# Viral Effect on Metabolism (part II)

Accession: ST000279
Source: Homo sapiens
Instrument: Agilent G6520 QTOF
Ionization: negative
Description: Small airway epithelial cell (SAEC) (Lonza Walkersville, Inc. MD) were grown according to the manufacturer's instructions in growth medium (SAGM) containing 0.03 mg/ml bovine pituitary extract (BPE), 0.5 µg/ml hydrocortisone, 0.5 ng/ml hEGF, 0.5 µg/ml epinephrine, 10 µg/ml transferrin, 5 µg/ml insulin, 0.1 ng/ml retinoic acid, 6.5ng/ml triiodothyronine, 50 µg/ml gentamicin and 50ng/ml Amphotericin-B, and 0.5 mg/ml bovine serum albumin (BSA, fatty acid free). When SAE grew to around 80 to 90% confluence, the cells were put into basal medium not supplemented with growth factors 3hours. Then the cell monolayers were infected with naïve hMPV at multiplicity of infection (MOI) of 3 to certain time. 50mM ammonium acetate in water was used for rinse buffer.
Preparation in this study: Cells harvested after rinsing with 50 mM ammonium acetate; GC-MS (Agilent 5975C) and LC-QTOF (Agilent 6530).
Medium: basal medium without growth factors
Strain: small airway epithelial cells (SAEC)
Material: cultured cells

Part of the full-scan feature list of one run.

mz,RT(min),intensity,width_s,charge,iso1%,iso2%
272.071,3.90,1.9e3,22,-,-,-
196.997,3.91,1.8e3,11,-,-,-
289.118,3.91,1.5e3,23,-,-,-
286.049,3.91,1.5e3,20,-,-,-
361.190,3.91,1.2e3,124,-,-,-
221.031,3.93,1.9e3,37,-,-,-
265.031,3.93,1.4e3,14,-,-,-
234.047,3.95,1.3e3,12,-,-,-
176.982,3.98,1.1e3,14,-,-,-
208.935,4.00,1.6e3,50,-,-,-
344.993,4.00,1.5e3,8,-,-,-
352.038,4.01,1.3e3,12,-,-,-
137.029,4.01,1.2e3,97,-,-,-
352.854,4.01,1.1e3,11,-,-,-
365.264,4.03,1.8e3,7,-,-,-
322.168,4.03,1.5e3,5,-,-,-
372.118,4.03,1.1e3,10,-,-,-
263.103,4.08,1.7e3,57,-,-,-
459.309,4.08,1.2e3,37,-,-,-
157.031,4.08,1.2e3,112,-,-,-
235.045,4.10,1.7e3,19,-,-,-
174.957,4.10,1.7e3,60,-,-,-
198.067,4.10,1.3e3,16,-,-,-
321.209,4.11,2.0e3,174,-,-,-
315.252,4.11,1.4e3,121,-,-,-
243.078,4.11,1.2e3,29,-,-,-
480.971,4.15,1.4e3,71,-,-,-
443.100,4.15,1.2e3,6,-,-,-
171.103,4.16,1.9e3,26,-,-,-
365.258,4.16,1.8e3,24,-,-,-
178.046,4.16,1.2e3,65,-,-,-
155.947,4.18,1.8e3,31,-,-,-
509.348,4.18,1.7e3,16,-,-,-
210.922,4.18,1.3e3,23,-,-,-
258.921,4.18,1.2e3,19,-,-,-
347.083,4.18,1.1e3,10,-,-,-
176.983,4.20,1.6e3,71,-,-,-
418.248,4.20,1.3e3,39,-,-,-
316.061,4.20,1.2e3,16,-,-,-
261.125,4.21,1.3e3,23,-,-,-
282.252,4.23,1.8e3,20,-,-,-
287.046,4.23,1.1e3,19,-,-,-
365.262,4.25,1.6e3,7,1,36,-
121.029,4.26,2.1e3,32,-,-,-
143.022,4.26,1.8e3,23,-,-,-
377.186,4.26,1.1e3,32,-,-,-
344.990,4.28,1.8e3,25,-,-,-
339.199,4.28,1.1e3,13,-,-,-
286.047,4.30,2.2e3,371,-,-,-
447.270,4.30,1.6e3,104,-,-,-
217.075,4.31,1.4e3,34,-,-,-
134.974,4.31,1.1e3,44,-,-,-
287.100,4.33,2.1e3,86,-,-,-
210.920,4.33,1.4e3,31,-,-,-
212.072,4.33,1.3e3,64,-,-,-
419.233,4.33,1.1e3,9,-,-,-
277.052,4.35,1.4e3,38,-,-,-
255.025,4.36,1.9e3,136,-,-,-
194.987,4.36,1.7e3,44,-,-,-
244.985,4.36,1.6e3,64,-,-,-
352.086,4.36,1.4e3,9,-,-,-
339.194,4.38,1.2e3,6,-,-,-
254.137,4.38,1.1e3,24,-,-,-
276.050,4.40,1.6e3,84,-,-,-
265.033,4.40,1.4e3,11,-,-,-
279.233,4.40,1.2e3,53,-,-,-
307.015,4.41,2.0e3,52,-,-,-
467.301,4.43,1.1e3,9,-,-,-
351.221,4.45,2.5e3,22,1,34,-
327.016,4.45,2.1e3,79,-,-,-
235.044,4.45,2.1e3,26,-,-,-
174.957,4.45,1.9e3,35,-,-,-
339.200,4.45,1.3e3,7,-,-,-
423.096,4.45,1.2e3,27,-,-,-
272.078,4.45,1.1e3,9,-,-,-
254.023,4.46,1.5e3,28,-,-,-
449.282,4.46,1.3e3,41,-,-,-
254.075,4.48,1.7e3,144,-,-,-
261.125,4.48,1.5e3,40,-,-,-
480.967,4.48,1.3e3,9,-,-,-
481.315,4.50,1.4e3,17,-,-,-
432.261,4.51,1.9e3,42,-,-,-
258.922,4.51,1.2e3,55,-,-,-
277.057,4.53,1.5e3,22,-,-,-
354.853,4.53,1.4e3,290,-,-,-
347.008,4.53,1.3e3,15,-,-,-
455.122,4.53,1.2e3,26,-,-,-
446.270,4.53,1.2e3,45,-,-,-
269.042,4.53,1.2e3,20,-,-,-
155.947,4.55,1.5e3,52,-,-,-
287.046,4.56,1.4e3,10,-,-,-
301.217,4.58,1.8e3,29,-,-,-
297.244,4.58,1.5e3,31,-,-,-
289.076,4.58,1.4e3,27,-,-,-
301.071,4.58,1.2e3,6,-,-,-
339.203,4.63,1.1e3,9,-,-,-
196.995,4.65,1.9e3,43,-,-,-
352.036,4.65,1.5e3,110,-,-,-
121.027,4.66,1.9e3,8,-,-,-
267.146,4.66,1.9e3,51,-,-,-
416.267,4.66,1.7e3,97,-,-,-
289.118,4.68,1.1e3,12,-,-,-
234.051,4.70,1.3e3,6,-,-,-
419.240,4.70,1.2e3,32,-,-,-
461.288,4.71,1.3e3,41,-,-,-
233.002,4.73,2.1e3,29,-,-,-
287.045,4.73,1.3e3,13,-,-,-
347.010,4.75,1.3e3,11,-,-,-
248.047,4.78,2.1e3,12,-,-,-
135.971,4.80,2.0e3,27,-,-,-
444.974,4.80,1.7e3,7,-,-,-
221.029,4.80,1.7e3,17,-,-,-
459.300,4.80,1.2e3,12,-,-,-
263.101,4.81,1.8e3,37,-,-,-
196.998,4.81,1.7e3,25,-,-,-
285.265,4.81,1.4e3,7,-,-,-
195.047,4.81,1.4e3,29,-,-,-
339.198,4.81,1.4e3,8,-,-,-
212.073,4.83,1.3e3,20,-,-,-
249.976,4.83,1.2e3,8,-,-,-
307.015,4.85,1.7e3,11,-,-,-
138.940,4.85,1.3e3,63,-,-,-
250.033,4.86,1.5e3,16,-,-,-
372.111,4.86,1.4e3,50,-,-,-
117.001,4.86,1.2e3,59,-,-,-
347.014,4.86,1.1e3,13,-,-,-
383.121,4.88,1.9e3,180,-,-,-
234.048,4.90,1.4e3,76,-,-,-
443.090,4.90,1.3e3,46,-,-,-
366.052,4.93,1.3e3,106,-,-,-
194.987,4.95,1.6e3,10,-,-,-
145.033,4.95,1.4e3,107,-,-,-
418.247,4.95,1.1e3,18,-,-,-
377.188,4.96,1.3e3,44,-,-,-
459.310,4.96,1.2e3,20,-,-,-
245.039,4.98,1.4e3,19,-,-,-
277.054,5.01,1.4e3,24,-,-,-
165.023,5.03,1.7e3,65,-,-,-
213.185,5.03,1.6e3,87,-,-,-
144.992,5.05,1.4e3,22,-,-,-
369.102,5.05,1.4e3,90,-,-,-
372.114,5.05,1.1e3,35,-,-,-
352.091,5.06,1.5e3,111,-,-,-
307.015,5.08,1.6e3,5,-,-,-
125.009,5.08,1.3e3,21,-,-,-
122.968,5.08,1.2e3,46,-,-,-
221.030,5.10,1.8e3,22,-,-,-
174.957,5.10,1.7e3,30,-,-,-
341.033,5.10,1.6e3,7,-,-,-
366.108,5.10,1.4e3,19,-,-,-
287.098,5.11,2.3e3,23,-,-,-
217.074,5.11,1.8e3,22,-,-,-
195.042,5.11,1.1e3,9,-,-,-
480.970,5.13,1.5e3,154,-,-,-
304.169,5.13,1.2e3,68,-,-,-
138.020,5.13,1.1e3,129,-,-,-
210.918,5.15,1.5e3,38,-,-,-
285.257,5.15,1.4e3,8,-,-,-
301.071,5.15,1.1e3,39,-,-,-
257.046,5.16,1.6e3,27,-,-,-
250.978,5.16,1.3e3,8,-,-,-
194.989,5.16,1.2e3,7,-,-,-
210.919,5.18,1.2e3,28,-,-,-
608.381,5.18,1.1e3,24,-,-,-
334.144,5.20,2.1e3,139,-,-,-
475.295,5.20,1.3e3,47,-,-,-
441.110,5.20,1.2e3,31,-,-,-
263.101,5.21,1.8e3,19,-,-,-
269.245,5.23,1.8e3,34,-,-,-
307.012,5.23,1.7e3,16,-,-,-
211.132,5.23,1.5e3,30,-,-,-
254.022,5.23,1.4e3,52,-,-,-
347.011,5.23,1.3e3,65,-,-,-
341.028,5.25,1.8e3,93,-,-,-
347.087,5.25,1.3e3,76,-,-,-
265.029,5.26,1.4e3,65,-,-,-
443.090,5.26,1.2e3,9,-,-,-
287.046,5.26,1.2e3,20,-,-,-
391.237,5.28,1.2e3,9,-,-,-
195.044,5.30,1.3e3,8,-,-,-
231.089,5.31,1.6e3,10,-,-,-
272.087,5.31,1.3e3,12,-,-,-
221.036,5.31,1.2e3,6,-,-,-
185.151,5.31,1.2e3,9,-,-,-
461.291,5.33,1.5e3,15,-,-,-
344.995,5.33,1.5e3,56,-,-,-
423.099,5.33,1.2e3,18,-,-,-
194.939,5.35,1.5e3,170,-,-,-
455.120,5.35,1.3e3,101,-,-,-
245.042,5.35,1.1e3,26,-,-,-
232.924,5.38,2.2e3,86,-,-,-
449.279,5.38,1.2e3,19,-,-,-
311.181,5.40,1.7e3,12,-,-,-
365.252,5.40,1.5e3,18,-,-,-
418.248,5.40,1.3e3,56,-,-,-
311.175,5.41,1.7e3,10,-,-,-
443.091,5.41,1.4e3,56,-,-,-
287.047,5.45,1.1e3,12,-,-,-
255.025,5.46,2.2e3,48,-,-,-
448.262,5.46,1.9e3,263,-,-,-
307.016,5.46,1.8e3,15,-,-,-
344.989,5.46,1.5e3,6,-,-,-
261.128,5.46,1.3e3,11,-,-,-
372.119,5.46,1.3e3,23,-,-,-
462.276,5.46,1.1e3,17,-,-,-
178.046,5.46,1.1e3,82,-,-,-
347.014,5.48,1.5e3,11,-,-,-
195.046,5.48,1.3e3,28,-,-,-
196.996,5.50,2.1e3,28,-,-,-
365.260,5.50,1.6e3,23,-,-,-
194.985,5.50,1.6e3,22,-,-,-
383.117,5.50,1.4e3,14,-,-,-
316.063,5.51,1.5e3,106,-,-,-
156.951,5.51,1.1e3,23,-,-,-
244.985,5.53,1.5e3,64,-,-,-
305.037,5.53,1.1e3,26,-,-,-
257.048,5.55,1.5e3,21,-,-,-
269.042,5.55,1.2e3,22,-,-,-
307.010,5.56,2.2e3,8,-,-,-
185.154,5.56,2.0e3,28,-,-,-
312.988,5.56,1.5e3,87,-,-,-
176.982,5.56,1.3e3,17,-,-,-
155.947,5.58,1.5e3,130,-,-,-
361.189,5.58,1.2e3,58,-,-,-
489.293,5.60,1.1e3,39,-,-,-
294.181,5.61,2.1e3,36,-,-,-
119.977,5.63,1.6e3,13,-,-,-
289.120,5.63,1.2e3,14,-,-,-
432.263,5.65,2.3e3,205,-,-,-
258.922,5.65,1.2e3,37,-,-,-
263.046,5.66,2.4e3,6,-,-,-
208.935,5.66,1.5e3,49,-,-,-
369.103,5.66,1.4e3,19,-,-,-
461.288,5.68,1.5e3,9,-,-,-
145.032,5.68,1.4e3,61,-,-,-
156.947,5.68,1.2e3,17,-,-,-
341.030,5.70,1.9e3,39,-,-,-
352.856,5.70,1.4e3,141,-,-,-
391.235,5.70,1.2e3,17,-,-,-
125.024,5.70,1.2e3,7,-,-,-
327.016,5.71,2.4e3,51,-,-,-
265.029,5.71,1.4e3,39,-,-,-
419.234,5.71,1.2e3,27,-,-,-
196.998,5.73,1.8e3,19,-,-,-
132.012,5.73,1.7e3,296,-,-,-
263.104,5.75,1.7e3,20,-,-,-
273.091,5.76,1.2e3,40,-,-,-
388.133,5.78,1.9e3,34,-,-,-
269.243,5.78,1.7e3,16,-,-,-
353.130,5.78,1.3e3,6,-,-,-
344.993,5.80,1.7e3,17,-,-,-
446.263,5.80,1.1e3,14,-,-,-
404.233,5.81,1.2e3,16,-,-,-
174.957,5.83,1.9e3,50,-,-,-
407.277,5.85,1.5e3,186,-,-,-
277.056,5.85,1.5e3,25,-,-,-
210.920,5.85,1.2e3,20,-,-,-
475.295,5.85,1.2e3,19,-,-,-
377.188,5.86,1.3e3,61,-,-,-
339.193,5.86,1.3e3,34,-,-,-
234.049,5.86,1.3e3,23,-,-,-
171.101,5.86,1.2e3,22,-,-,-
297.152,5.86,1.1e3,9,-,-,-
250.035,5.88,1.5e3,25,-,-,-
369.098,5.88,1.4e3,26,-,-,-
269.246,5.90,1.8e3,16,-,-,-
459.306,5.90,1.2e3,7,-,-,-
447.271,5.91,1.7e3,49,-,-,-
173.118,5.91,1.6e3,15,-,-,-
316.063,5.91,1.4e3,41,-,-,-
423.098,5.91,1.1e3,18,-,-,-
262.074,5.93,2.5e3,226,-,-,-
315.253,5.93,2.2e3,45,-,-,-
178.984,5.93,1.3e3,16,-,-,-
185.155,5.93,1.2e3,10,-,-,-
289.074,5.95,1.5e3,75,-,-,-
267.091,5.95,1.2e3,12,-,-,-
706.994,5.95,1.1e3,129,-,-,-
210.073,5.95,1.1e3,19,-,-,-
210.917,5.96,1.3e3,7,-,-,-
956.974,5.96,1.2e3,160,-,-,-
397.136,5.98,2.0e3,350,1,30,-
277.050,5.98,1.2e3,15,-,-,-
287.101,6.00,2.3e3,69,-,-,-
365.258,6.00,1.7e3,34,-,-,-
327.016,6.01,2.3e3,34,-,-,-
311.169,6.01,2.3e3,42,-,-,-
235.044,6.01,2.2e3,78,-,-,-
312.987,6.01,1.6e3,55,-,-,-
287.045,6.01,1.2e3,22,-,-,-
326.020,6.01,1.2e3,34,-,-,-
285.256,6.01,1.1e3,7,-,-,-
263.048,6.03,2.5e3,12,-,-,-
254.022,6.03,1.8e3,38,-,-,-
347.015,6.03,1.4e3,12,-,-,-
221.030,6.05,2.5e3,39,-,-,-
317.091,6.05,1.2e3,15,-,-,-
196.996,6.06,1.9e3,61,-,-,-
268.153,6.06,1.3e3,32,-,-,-
339.194,6.08,1.4e3,8,-,-,-
257.239,6.08,1.3e3,50,-,-,-
419.235,6.08,1.2e3,27,-,-,-
239.056,6.10,1.7e3,8,-,-,-
137.030,6.10,1.1e3,33,-,-,-
276.049,6.11,1.8e3,64,-,-,-
117.000,6.11,1.1e3,93,-,-,-
307.013,6.13,2.1e3,49,-,-,-
145.032,6.13,1.5e3,44,-,-,-
250.037,6.13,1.2e3,15,-,-,-
194.937,6.13,1.2e3,13,-,-,-
110.976,6.13,1.2e3,16,-,-,-
475.294,6.13,1.1e3,46,-,-,-
318.148,6.15,1.8e3,219,-,-,-
248.050,6.16,2.2e3,36,-,-,-
215.041,6.16,1.5e3,9,-,-,-
294.184,6.16,1.4e3,6,-,-,-
169.087,6.18,1.8e3,14,-,-,-
183.008,6.18,1.6e3,62,-,-,-
462.278,6.18,1.1e3,28,-,-,-
125.033,6.20,2.4e3,8,-,-,-
227.128,6.20,2.2e3,20,-,-,-
285.261,6.20,1.5e3,40,-,-,-
706.992,6.20,1.3e3,60,-,-,-
249.149,6.20,1.1e3,19,-,-,-
171.103,6.21,1.7e3,28,-,-,-
461.285,6.21,1.4e3,33,-,-,-
263.103,6.23,1.8e3,23,-,-,-
194.986,6.23,1.7e3,58,-,-,-
263.046,6.25,2.5e3,19,-,-,-
212.075,6.25,1.3e3,12,-,-,-
307.185,6.25,1.1e3,10,-,-,-
255.027,6.26,2.5e3,42,-,-,-
135.032,6.26,1.9e3,38,-,-,-
339.196,6.26,1.4e3,47,-,-,-
269.045,6.26,1.3e3,73,-,-,-
437.112,6.26,1.3e3,28,-,-,-
297.153,6.26,1.2e3,16,-,-,-
317.093,6.26,1.2e3,10,-,-,-
388.134,6.28,1.5e3,25,-,-,-
234.049,6.28,1.4e3,59,-,-,-
369.099,6.28,1.3e3,9,-,-,-
309.080,6.28,1.1e3,18,-,-,-
463.283,6.30,1.2e3,31,-,-,-
341.029,6.31,1.8e3,22,-,-,-
273.092,6.31,1.8e3,13,-,-,-
195.045,6.31,1.4e3,33,-,-,-
271.031,6.35,2.3e3,7,-,-,-
361.190,6.35,1.3e3,93,-,-,-
344.992,6.36,1.3e3,16,-,-,-
250.037,6.36,1.3e3,6,-,-,-
307.018,6.38,1.7e3,14,-,-,-
178.979,6.38,1.3e3,25,-,-,-
217.023,6.40,1.3e3,13,-,-,-
423.101,6.40,1.1e3,11,-,-,-
582.361,6.41,1.2e3,36,-,-,-
157.086,6.41,1.1e3,33,-,-,-
337.234,6.43,2.4e3,301,-,-,-
984.994,6.43,1.4e3,74,-,-,-
265.029,6.43,1.4e3,24,-,-,-
199.060,6.43,1.2e3,20,-,-,-
187.098,6.45,1.2e3,10,-,-,-
215.037,6.50,1.9e3,17,-,-,-
132.997,6.50,1.8e3,21,-,-,-
195.049,6.50,1.4e3,16,-,-,-
343.082,6.51,1.2e3,11,-,-,-
137.027,6.53,1.7e3,15,-,-,-
212.072,6.53,1.5e3,26,-,-,-
388.815,6.56,1.4e3,160,-,-,-
969.001,6.56,1.2e3,131,-,-,-
366.054,6.58,2.4e3,21,-,-,-
301.071,6.58,2.3e3,24,-,-,-
365.261,6.58,1.7e3,24,-,-,-
178.974,6.58,1.2e3,15,-,-,-
272.088,6.60,1.3e3,12,-,-,-
415.149,6.60,1.2e3,17,-,-,-
285.258,6.63,1.1e3,10,-,-,-
449.282,6.63,1.1e3,18,-,-,-
270.210,6.65,1.5e3,7,-,-,-
311.169,6.66,2.0e3,171,-,-,-
285.261,6.66,1.2e3,20,-,-,-
174.957,6.68,1.9e3,145,-,-,-
257.048,6.68,1.6e3,72,-,-,-
341.020,6.68,1.4e3,9,-,-,-
269.045,6.73,1.4e3,9,-,-,-
223.077,6.73,1.4e3,35,-,-,-
447.271,6.73,1.4e3,15,-,-,-
218.076,6.73,1.2e3,50,-,-,-
270.206,6.75,1.7e3,7,-,-,-
315.252,6.75,1.5e3,109,-,-,-
156.952,6.75,1.2e3,31,-,-,-
221.033,6.76,1.6e3,20,-,-,-
244.984,6.76,1.4e3,20,-,-,-
275.044,6.76,1.4e3,9,-,-,-
347.093,6.76,1.1e3,4,-,-,-
267.089,6.76,1.1e3,10,-,-,-
255.026,6.78,2.3e3,126,-,-,-
217.025,6.80,1.5e3,7,-,-,-
194.939,6.80,1.5e3,118,-,-,-
171.103,6.80,1.3e3,37,-,-,-
186.974,6.81,1.7e3,19,-,-,-
